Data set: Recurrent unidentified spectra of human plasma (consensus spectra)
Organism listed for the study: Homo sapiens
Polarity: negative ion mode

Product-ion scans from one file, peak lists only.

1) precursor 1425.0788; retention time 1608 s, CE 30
mz = np.array([303.233, 436.283, 304.236, 259.243, 418.273])
intensity = np.array([100, 15, 10, 8, 5])

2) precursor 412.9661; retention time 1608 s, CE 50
mz = np.array([168.989, 118.992, 218.986, 78.959, 113.097, 154.999, 394.340, 350.350, 96.960, 152.995])
intensity = np.array([100, 93, 37, 19, 16, 12, 11, 10, 10, 9])

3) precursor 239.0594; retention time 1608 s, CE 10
mz = np.array([223.028, 239.059, 224.028])
intensity = np.array([100, 21, 13])

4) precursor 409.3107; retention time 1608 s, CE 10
mz = np.array([409.310, 408.355, 409.236, 408.385])
intensity = np.array([100, 1, 1, 1])

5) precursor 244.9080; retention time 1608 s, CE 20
mz = np.array([244.908, 180.989])
intensity = np.array([100, 1])

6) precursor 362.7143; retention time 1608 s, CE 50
mz = np.array([126.905, 362.714])
intensity = np.array([100, 23])

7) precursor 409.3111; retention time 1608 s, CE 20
mz = np.array([409.310, 152.996])
intensity = np.array([100, 1])

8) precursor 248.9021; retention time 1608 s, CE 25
mz = np.array([248.902, 247.909, 249.150, 249.113])
intensity = np.array([100, 16, 1, 1])

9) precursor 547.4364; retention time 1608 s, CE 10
mz = np.array([547.436, 546.423, 547.274, 546.463])
intensity = np.array([100, 7, 3, 1])

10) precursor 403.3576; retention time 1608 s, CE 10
mz = np.array([403.357, 402.345, 403.322])
intensity = np.array([100, 1, 1])

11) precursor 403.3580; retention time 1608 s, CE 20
mz = np.array([403.358, 359.332])
intensity = np.array([100, 1])

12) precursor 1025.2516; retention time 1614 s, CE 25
mz = np.array([165.041, 223.029, 91.022, 239.060, 149.010, 297.047, 93.002])
intensity = np.array([100, 48, 40, 19, 12, 5, 4])
